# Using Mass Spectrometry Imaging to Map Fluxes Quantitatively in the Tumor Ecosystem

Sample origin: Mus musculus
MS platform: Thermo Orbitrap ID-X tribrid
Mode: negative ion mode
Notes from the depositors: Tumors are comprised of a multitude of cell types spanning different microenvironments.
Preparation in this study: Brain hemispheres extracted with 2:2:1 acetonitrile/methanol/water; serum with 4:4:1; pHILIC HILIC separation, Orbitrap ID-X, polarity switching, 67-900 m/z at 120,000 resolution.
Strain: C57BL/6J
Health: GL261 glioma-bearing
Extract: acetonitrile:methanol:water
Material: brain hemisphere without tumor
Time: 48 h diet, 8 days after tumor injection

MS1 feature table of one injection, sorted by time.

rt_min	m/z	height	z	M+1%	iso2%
13.09	373.867	8.5e3	-	-	-
13.09	96.988	7.2e3	-	-	-
13.09	92.022	6.9e3	-	-	-
13.09	150.962	6.2e3	-	-	-
13.09	340.881	5.6e3	-	-	-
13.09	452.831	4.3e3	-	-	-
13.09	256.960	2.5e3	-	-	-
13.09	558.795	2.3e3	-	-	-
13.09	505.813	2.2e3	-	-	-
13.09	642.777	2.0e3	-	-	-
13.09	149.047	1.5e3	-	-	-
13.13	140.978	1.1e4	-	-	-
13.13	446.846	4.2e3	-	-	-
13.13	468.840	2.3e3	-	-	-
13.13	178.928	1.8e3	-	-	-
13.16	150.962	2.7e4	-	-	-
13.16	228.928	1.8e4	-	-	-
13.16	172.958	2.4e3	-	-	-
13.16	585.793	2.1e3	-	-	-
13.19	188.936	3.2e4	-	-	-
13.19	190.955	2.2e4	-	-	-
13.19	163.994	9.1e3	-	-	-
13.19	105.936	6.2e3	-	-	-
13.19	294.895	4.5e3	-	-	-
13.19	121.029	3.1e3	-	-	-
13.19	638.781	2.3e3	-	-	-
13.19	278.900	2.2e3	-	-	-
13.19	368.884	1.8e3	-	-	-
13.19	552.809	1.5e3	-	-	-
13.22	506.832	1.8e4	1	7	-
13.22	294.898	1.5e4	-	-	-
13.22	296.919	8.6e3	-	-	-
13.22	546.826	7.0e3	-	-	-
13.22	718.755	5.2e3	-	-	-
13.22	278.942	4.8e3	-	-	-
13.22	479.831	4.6e3	-	-	-
13.22	264.926	4.1e3	-	-	-
13.22	559.812	4.1e3	-	-	-
13.22	401.369	3.3e3	-	-	-
13.22	102.990	3.2e3	-	-	-
13.22	242.944	2.8e3	-	-	-
13.22	627.785	2.6e3	-	-	-
13.22	685.778	2.2e3	-	-	-
13.22	198.943	2.2e3	-	-	-
13.22	388.888	1.7e3	-	-	-
13.22	654.783	1.6e3	-	-	-
13.25	440.860	3.3e4	1	4	-
13.25	270.943	2.0e4	-	-	-
13.25	334.890	1.6e4	-	-	-
13.25	256.927	1.6e4	-	-	-
13.25	310.935	1.4e4	-	-	-
13.25	268.920	1.2e4	-	-	-
13.25	612.793	1.2e4	1	17	-
13.25	228.926	1.1e4	-	-	-
13.25	138.999	1.1e4	-	-	-
13.25	376.907	7.4e3	-	-	-
13.25	314.900	6.0e3	-	-	-
13.25	484.850	5.5e3	-	-	-
13.25	171.960	5.5e3	-	-	-
13.25	128.980	5.4e3	-	-	-
13.25	87.009	5.4e3	-	-	-
13.25	356.904	5.0e3	-	-	-
13.25	168.973	4.7e3	-	-	-
13.25	244.963	4.6e3	-	-	-
13.25	124.983	3.7e3	-	-	-
13.25	579.810	3.7e3	-	-	-
13.25	230.948	3.4e3	-	-	-
13.25	521.824	3.2e3	-	-	-
13.25	402.884	2.9e3	-	-	-
13.25	182.005	2.5e3	-	-	-
13.25	277.925	2.4e3	-	-	-
13.25	280.895	1.9e3	-	-	-
13.25	243.979	1.6e3	-	-	-
13.25	468.855	1.6e3	-	-	-
13.25	652.789	1.5e3	-	-	-
13.25	526.829	1.5e3	-	-	-
13.28	96.988	3.3e4	-	-	-
13.28	99.006	3.1e4	-	-	-
13.28	84.991	2.8e4	-	-	-
13.28	202.953	2.4e4	-	-	-
13.28	506.834	2.2e4	1	6	-
13.28	612.798	2.0e4	1	10	-
13.28	140.978	1.7e4	-	-	-
13.28	166.954	1.6e4	-	-	-
13.28	236.931	1.5e4	-	-	-
13.28	298.906	1.3e4	-	-	-
13.28	324.885	1.3e4	-	-	-
13.28	182.989	1.3e4	-	-	-
13.28	269.959	8.9e3	-	-	-
13.28	98.022	8.5e3	-	-	-
13.28	280.921	8.2e3	-	-	-
13.28	203.987	8.2e3	-	-	-
13.28	546.827	7.8e3	-	-	-
13.28	173.496	7.7e3	-	-	-
13.28	824.729	7.3e3	-	-	-
13.28	362.891	6.1e3	-	-	-
13.28	142.996	6.0e3	-	-	-
13.28	181.009	6.0e3	-	-	-
13.28	416.899	5.8e3	-	-	-
13.28	250.940	4.9e3	-	-	-
13.28	665.779	4.7e3	-	-	-
13.28	824.717	4.7e3	-	-	-
13.28	206.950	4.5e3	-	-	-
13.28	256.918	4.4e3	-	-	-
13.28	309.951	4.2e3	-	-	-
13.28	101.989	4.1e3	-	-	-
13.28	100.002	3.7e3	-	-	-
13.28	143.033	3.3e3	-	-	-
13.28	74.991	3.1e3	-	-	-
13.28	348.387	3.0e3	-	-	-
13.28	368.383	3.0e3	-	-	-
13.28	482.871	2.8e3	-	-	-
13.28	287.900	2.3e3	-	-	-
13.28	127.001	2.3e3	-	-	-
13.28	453.850	2.2e3	-	-	-
13.28	378.886	2.0e3	-	-	-
13.28	295.405	2.0e3	-	-	-
13.28	138.015	1.9e3	-	-	-
13.28	187.022	1.5e3	-	-	-
13.28	408.883	1.5e3	-	-	-
13.31	218.921	1.5e4	-	-	-
13.31	95.980	6.7e3	-	-	-
13.31	194.906	6.4e3	-	-	-
13.31	182.931	5.2e3	-	-	-
13.31	146.966	2.3e3	-	-	-
13.31	142.012	1.7e3	-	-	-
13.31	134.973	1.6e3	-	-	-
13.31	222.915	1.5e3	-	-	-
13.35	160.949	9.9e3	-	-	-
13.35	98.024	6.7e3	-	-	-
13.35	88.040	6.2e3	-	-	-
13.35	138.941	4.9e3	-	-	-
13.35	102.990	3.3e3	-	-	-
13.35	101.981	2.0e3	-	-	-
13.38	204.913	2.9e4	1	8	16
13.38	178.934	6.4e3	-	-	-
13.38	100.988	4.4e3	-	-	-
13.38	180.952	3.4e3	-	-	-
13.38	401.851	1.8e3	-	-	-
13.41	103.039	2.8e4	-	-	-
13.41	350.870	2.0e4	-	-	-
13.41	416.842	1.3e4	-	-	-
13.41	355.873	6.7e3	-	-	-
13.41	408.854	5.1e3	-	-	-
13.41	456.834	4.5e3	-	-	-
13.41	375.869	4.3e3	-	-	-
13.41	107.934	3.5e3	-	-	-
13.41	434.836	2.0e3	-	-	-
13.41	272.901	1.5e3	-	-	-
13.44	310.878	3.1e4	-	-	-
13.44	212.912	2.6e4	-	-	-
13.44	220.887	2.5e4	1	8	48
13.44	178.934	2.2e4	-	-	-
13.44	162.947	1.2e4	-	-	-
13.44	366.844	9.6e3	-	-	-
13.44	274.887	8.2e3	-	-	-
13.44	432.816	7.9e3	-	-	-
13.44	288.896	6.2e3	-	-	-
13.44	98.025	4.8e3	-	-	-
13.44	284.899	4.6e3	-	-	-
13.44	85.030	4.3e3	-	-	-
13.44	246.904	3.7e3	-	-	-
13.44	340.859	3.5e3	-	-	-
13.44	206.929	2.3e3	-	-	-
13.44	446.823	2.2e3	-	-	-
13.44	312.875	1.8e3	-	-	-
13.44	100.989	1.6e3	-	-	-
13.44	197.942	1.5e3	-	-	-
13.44	302.891	1.5e3	-	-	-
13.47	198.905	2.2e4	1	8	63
13.47	118.958	1.8e4	-	-	-
13.47	326.851	1.7e4	-	-	-
13.47	101.024	1.7e4	-	-	-
13.47	236.859	1.7e4	-	-	-
13.47	180.952	1.4e4	-	-	-
13.47	128.035	1.1e4	-	-	-
13.47	123.902	8.6e3	-	-	-
13.47	92.022	7.7e3	-	-	-
13.47	95.980	7.4e3	-	-	-
13.47	105.936	7.0e3	-	-	-
13.47	382.818	6.3e3	-	-	-
13.47	448.789	6.2e3	-	-	-
13.47	244.932	5.7e3	-	-	-
13.47	83.025	5.6e3	-	-	-
13.47	304.870	5.0e3	-	-	-
13.47	262.878	4.5e3	-	-	-
13.47	140.940	3.8e3	-	-	-
13.47	266.914	3.6e3	-	-	-
13.47	296.895	2.5e3	-	-	-
13.47	94.983	2.1e3	-	-	-
13.47	328.850	2.1e3	-	-	-
13.47	294.916	1.6e3	-	-	-
13.51	95.986	2.3e4	-	-	-
13.51	100.965	2.0e4	-	-	-
13.51	342.825	1.6e4	-	-	-
13.51	158.970	1.4e4	-	-	-
13.51	112.052	1.3e4	-	-	-
13.51	194.908	1.2e4	-	-	-
13.51	166.936	8.8e3	-	-	-
13.51	88.040	6.4e3	-	-	-
13.51	234.895	6.0e3	-	-	-
13.51	398.792	6.0e3	-	-	-
13.51	162.953	4.5e3	-	-	-
13.51	282.888	4.3e3	-	-	-
13.51	480.737	4.1e3	-	-	-
13.51	464.764	3.9e3	-	-	-
13.51	75.962	3.7e3	-	-	-
13.51	344.823	3.6e3	-	-	-
13.51	99.020	3.4e3	-	-	-
13.51	356.833	2.7e3	-	-	-
13.51	200.942	2.0e3	-	-	-
13.51	179.968	1.6e3	-	-	-
13.51	322.842	1.5e3	-	-	-
13.54	276.854	3.3e4	-	-	-
13.54	114.980	2.0e4	-	-	-
13.54	358.799	1.6e4	-	-	-
13.54	320.844	8.9e3	-	-	-
13.54	278.852	6.9e3	-	-	-
13.54	182.929	5.1e3	-	-	-
13.54	414.765	4.3e3	-	-	-
13.54	458.755	3.2e3	-	-	-
13.54	360.797	3.0e3	-	-	-
13.54	420.799	2.8e3	-	-	-
13.54	127.897	1.5e3	-	-	-
13.57	74.968	5.5e3	-	-	-
13.57	116.964	2.7e3	-	-	-
13.57	596.671	1.5e3	-	-	-
13.60	212.908	2.2e3	-	-	-
13.64	95.986	2.9e4	-	-	-
13.64	144.954	1.8e4	-	-	-
13.64	210.882	1.3e4	-	-	-
13.64	182.910	6.8e3	-	-	-
13.64	156.914	4.9e3	-	-	-
13.64	139.976	3.3e3	-	-	-
13.64	240.858	2.5e3	-	-	-
13.64	432.739	1.6e3	-	-	-
13.67	260.906	3.1e4	1	3	13
13.67	114.980	2.2e4	-	-	-
13.67	100.965	2.2e4	-	-	-
13.67	336.818	2.0e4	-	-	-
13.67	158.970	2.0e4	-	-	-
13.67	91.021	1.9e4	-	-	-
13.67	144.955	1.6e4	-	-	-
13.67	374.773	1.3e4	-	-	-
13.67	196.926	1.2e4	-	-	-
13.67	294.826	1.0e4	-	-	-
13.67	436.774	9.8e3	-	-	-
13.67	306.835	8.2e3	-	-	-
13.67	312.869	6.5e3	-	-	-
13.67	236.856	4.8e3	-	-	-
13.67	474.731	4.7e3	-	-	-
13.67	338.816	4.7e3	-	-	-
13.67	376.771	4.3e3	-	-	-
13.67	430.740	4.1e3	-	-	-
13.67	350.825	3.9e3	-	-	-
13.67	438.772	3.8e3	-	-	-
13.67	258.927	3.6e3	-	-	-
13.67	298.862	3.4e3	-	-	-
13.67	198.901	3.0e3	-	-	-
13.67	512.687	2.8e3	-	-	-
13.67	212.880	2.6e3	-	-	-
13.67	242.895	2.6e3	-	-	-
13.67	496.711	2.2e3	-	-	-
13.67	476.726	2.2e3	-	-	-
13.67	236.854	2.1e3	-	-	-
13.67	97.984	2.1e3	-	-	-
13.67	310.890	2.0e3	-	-	-
13.67	488.736	1.8e3	-	-	-
13.67	244.911	1.6e3	-	-	-
13.67	398.818	1.6e3	-	-	-
13.67	102.963	1.5e3	-	-	-
13.67	334.838	1.5e3	-	-	-
13.67	636.684	1.5e3	-	-	-
13.67	390.779	1.5e3	-	-	-
13.70	72.969	1.3e4	-	-	-
13.70	250.869	9.8e3	-	-	-
13.70	96.978	4.7e3	-	-	-
13.70	388.781	3.5e3	-	-	-
13.70	103.043	2.4e3	-	-	-
13.70	536.733	2.2e3	-	-	-
13.70	296.874	2.1e3	-	-	-
13.70	320.823	2.0e3	-	-	-
13.70	252.867	1.8e3	-	-	-
13.70	160.968	1.8e3	-	-	-
13.70	117.955	1.6e3	-	-	-
13.70	109.041	1.6e3	-	-	-
13.70	360.862	1.5e3	-	-	-
13.73	78.958	2.2e4	-	-	-
13.73	94.993	8.1e3	-	-	-
13.77	88.040	6.0e3	-	-	-
13.77	157.949	2.6e3	-	-	-
13.77	308.833	1.9e3	-	-	-
13.80	123.902	9.0e3	-	-	-
13.80	173.496	4.7e3	-	-	-
13.80	96.970	2.8e3	-	-	-
13.80	450.780	2.1e3	-	-	-
13.80	161.945	1.9e3	-	-	-
13.83	95.980	7.8e3	-	-	-
13.83	134.047	5.1e3	-	-	-
13.83	176.961	5.0e3	-	-	-
13.83	116.929	4.7e3	-	-	-
13.83	272.892	4.5e3	-	-	-
13.83	133.014	4.1e3	-	-	-
13.83	342.825	2.7e3	-	-	-
13.83	97.041	2.0e3	-	-	-
13.83	118.009	1.9e3	-	-	-
13.83	502.743	1.7e3	-	-	-
13.83	334.851	1.7e3	-	-	-
13.83	214.917	1.6e3	-	-	-
13.83	602.701	1.5e3	-	-	-
13.83	129.056	1.5e3	-	-	-
13.83	86.025	1.5e3	-	-	-
13.87	290.861	8.1e3	-	-	-
13.87	426.833	5.7e3	-	-	-
13.87	98.025	5.0e3	-	-	-
13.87	464.788	3.5e3	-	-	-
13.87	372.806	3.2e3	-	-	-
13.87	486.770	2.3e3	-	-	-
13.87	412.799	1.8e3	-	-	-
13.87	272.880	1.7e3	-	-	-
13.87	472.762	1.5e3	-	-	-
13.90	388.877	7.9e3	-	-	-
13.90	90.971	5.1e3	-	-	-
13.90	448.815	4.9e3	-	-	-
13.90	234.895	4.0e3	-	-	-
13.90	252.905	2.3e3	-	-	-
13.90	202.079	1.7e3	-	-	-
13.94	112.052	1.4e4	1	6	-
13.94	116.928	1.3e4	-	-	-
13.94	74.025	3.1e3	-	-	-
13.94	82.030	1.7e3	-	-	-
13.97	191.020	1.3e4	-	-	-
13.97	410.859	8.0e3	-	-	-
13.97	105.936	6.5e3	-	-	-
13.97	274.887	4.8e3	-	-	-
13.97	432.840	4.7e3	-	-	-
13.97	91.040	4.4e3	-	-	-
13.97	148.040	3.2e3	-	-	-
13.97	564.840	3.1e3	-	-	-
13.97	124.040	3.0e3	-	-	-
13.97	296.895	2.7e3	-	-	-
13.97	88.988	2.5e3	-	-	-
13.97	156.941	1.9e3	-	-	-
13.97	430.833	1.7e3	-	-	-
13.97	434.817	1.7e3	-	-	-
13.97	412.835	1.5e3	-	-	-
14.00	157.123	4.5e3	-	-	-
14.00	166.957	4.0e3	-	-	-
14.00	216.922	3.6e3	-	-	-
14.00	75.009	3.3e3	-	-	-
14.00	107.934	3.3e3	-	-	-
14.00	86.974	2.9e3	-	-	-
14.00	586.822	2.7e3	-	-	-
14.00	608.805	2.3e3	-	-	-
14.00	200.953	1.9e3	-	-	-
14.00	452.815	1.7e3	-	-	-
14.00	454.823	1.5e3	-	-	-
14.03	88.040	7.3e3	-	-	-
14.03	90.971	6.8e3	-	-	-
14.03	93.019	5.6e3	-	-	-
14.03	134.047	4.9e3	-	-	-
14.03	75.962	4.5e3	-	-	-
14.03	154.947	2.5e3	-	-	-
14.03	120.972	2.3e3	-	-	-
14.03	218.921	2.2e3	-	-	-
14.03	179.056	2.1e3	-	-	-
14.03	131.035	1.8e3	-	-	-
14.03	96.009	1.7e3	-	-	-
14.07	101.024	1.8e4	-	-	-
14.07	83.025	6.0e3	-	-	-
14.07	98.025	5.1e3	-	-	-
14.07	96.970	3.3e3	-	-	-
14.07	230.914	2.6e3	-	-	-
14.07	115.040	2.6e3	-	-	-
14.10	194.906	2.1e4	-	-	-
14.10	96.977	4.9e3	-	-	-
14.10	117.929	4.3e3	-	-	-
14.10	158.950	3.9e3	-	-	-
14.10	172.958	2.8e3	-	-	-
14.10	87.045	2.2e3	-	-	-
14.10	162.982	2.1e3	-	-	-
14.10	118.009	2.1e3	-	-	-
14.10	130.051	1.9e3	-	-	-
14.10	114.935	1.6e3	-	-	-
14.13	80.965	2.9e3	-	-	-
14.13	179.056	2.0e3	-	-	-
14.13	111.009	1.9e3	-	-	-
14.17	133.014	7.3e3	-	-	-
14.17	90.028	3.0e3	-	-	-
14.17	107.934	2.7e3	-	-	-
14.17	96.960	2.1e3	-	-	-
14.17	122.025	1.5e3	-	-	-
14.20	95.980	8.0e3	-	-	-
14.20	157.949	4.1e3	-	-	-
14.20	138.935	3.6e3	-	-	-
14.20	148.040	3.2e3	-	-	-
14.20	105.044	1.9e3	-	-	-
14.20	188.939	1.6e3	-	-	-
14.23	90.971	6.7e3	-	-	-
14.23	166.054	6.1e3	-	-	-
